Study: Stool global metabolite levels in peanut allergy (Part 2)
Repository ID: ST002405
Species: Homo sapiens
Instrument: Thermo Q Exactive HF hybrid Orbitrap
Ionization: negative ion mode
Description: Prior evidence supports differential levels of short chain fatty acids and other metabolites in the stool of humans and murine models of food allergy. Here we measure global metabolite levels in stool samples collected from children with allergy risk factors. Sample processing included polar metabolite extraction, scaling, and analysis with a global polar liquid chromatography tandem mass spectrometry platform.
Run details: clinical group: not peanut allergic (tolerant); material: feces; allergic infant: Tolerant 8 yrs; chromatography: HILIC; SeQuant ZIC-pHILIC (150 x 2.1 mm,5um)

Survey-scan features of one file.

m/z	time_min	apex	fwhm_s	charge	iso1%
251.0622	19.26	1.1e5	25	1	10
143.0707	19.26	4.1e4	32	-	-
101.0233	19.28	6.8e4	17	-	-
89.0080	19.30	5.7e4	17	-	-
94.9627	19.30	4.6e4	20	-	-
146.0945	19.30	4.2e4	12	-	-
419.1498	19.30	4.0e4	19	-	-
203.0883	19.32	5.3e4	26	1	15
165.0551	19.32	5.2e4	82	-	-
94.9920	19.32	4.9e4	9	-	-
185.0902	19.34	2.7e5	22	1	6
153.1117	19.34	1.8e5	16	-	-
116.0708	19.34	1.5e5	222	-	-
230.0755	19.34	1.1e5	29	-	-
319.0631	19.34	7.5e4	21	1	5
357.0267	19.34	5.7e4	39	1	14
151.0394	19.34	5.6e4	210	-	-
229.0803	19.36	2.7e5	22	1	8
291.0550	19.36	9.0e4	26	-	-
74.9896	19.36	6.7e4	173	-	-
93.0178	19.36	4.4e4	15	-	-
313.1857	19.39	1.3e5	24	1	14
145.1281	19.39	8.3e4	15	1	4
219.0659	19.39	7.5e4	25	1	12
89.0381	19.39	4.5e4	17	-	-
111.0191	19.39	4.1e4	43	-	-
89.0083	19.43	5.6e4	12	-	-
105.9350	19.43	5.5e4	48	-	-
166.0537	19.47	1.0e5	652	-	-
94.9918	19.47	7.4e4	26	-	-
101.0234	19.47	6.6e4	61	-	-
285.0379	19.47	4.0e4	38	-	-
128.0345	19.47	3.9e4	20	-	-
89.0385	19.49	5.5e4	17	-	-
94.9963	19.49	3.9e4	12	-	-
121.0286	19.51	2.0e5	111	1	5
91.0389	19.51	7.8e4	22	-	-
117.0184	19.55	4.8e4	57	-	-
89.0079	19.59	5.3e4	10	-	-
94.9625	19.59	4.2e4	10	-	-
94.9919	19.65	7.8e4	15	-	-
134.9604	19.68	7.5e4	196	-	-
93.0178	19.70	4.5e4	23	-	-
115.0755	19.72	1.5e5	752	-	-
91.0389	19.72	8.7e4	14	-	-
89.0384	19.79	5.1e4	4	-	-
116.9277	19.90	3.9e4	10	-	-
105.9350	19.94	4.3e4	25	-	-
140.9649	19.96	6.7e4	63	-	-
94.9918	19.98	8.6e4	17	-	-
96.9590	20.07	3.9e4	72	-	-
76.9689	20.11	5.0e4	514	-	-
96.9763	20.11	4.2e4	17	-	-
91.0389	20.13	8.1e4	41	-	-
74.9897	20.21	6.6e4	114	-	-
94.9918	20.28	9.2e4	17	-	-
87.0077	20.28	5.1e4	79	-	-
93.0178	20.28	4.3e4	15	-	-
279.0685	20.32	4.0e4	24	-	-
94.9918	20.36	9.0e4	6	-	-
131.0818	20.36	8.7e4	24	-	-
301.0505	20.36	4.2e4	29	-	-
195.0858	20.38	1.7e5	24	-	-
235.0785	20.38	4.4e4	25	-	-
95.9791	20.40	8.9e4	648	-	-
89.0387	20.43	5.4e4	49	-	-
89.0383	20.51	5.2e4	9	-	-
89.0079	20.55	5.3e4	13	-	-
93.0178	20.57	4.1e4	13	-	-
101.0234	20.59	5.9e4	43	-	-
96.9763	20.59	4.3e4	32	-	-
91.0389	20.63	7.9e4	33	-	-
105.9350	20.68	4.6e4	28	-	-
89.0387	20.70	5.1e4	11	-	-
96.9591	20.74	4.1e4	43	-	-
94.9626	20.74	4.1e4	13	-	-
314.9928	20.76	8.1e4	17	1	14
89.0078	20.76	4.9e4	6	-	-
117.0183	20.80	3.9e4	8	-	-
89.0081	20.87	5.2e4	7	-	-
93.0178	20.89	4.1e4	22	-	-
89.0384	21.00	5.1e4	15	-	-
74.9927	21.07	1.5e5	225	-	-
94.9918	21.07	1.4e5	41	-	-
117.0184	21.07	4.7e4	38	-	-
105.9350	21.09	4.4e4	28	-	-
101.0234	21.11	5.6e4	32	-	-
129.0551	21.18	3.9e4	24	-	-
93.0003	21.29	7.1e4	85	-	-
96.9590	21.35	4.3e4	50	-	-
89.0078	21.37	4.8e4	17	-	-
117.0185	21.37	4.2e4	18	-	-
89.0083	21.42	5.5e4	39	-	-
89.0080	21.57	5.2e4	4	-	-
105.9350	21.59	4.3e4	22	-	-
94.9918	21.61	1.7e5	28	-	-
91.0388	21.63	7.5e4	84	-	-
140.9649	21.63	7.5e4	70	-	-
89.0384	21.66	5.7e4	11	-	-
117.0185	21.70	4.3e4	13	-	-
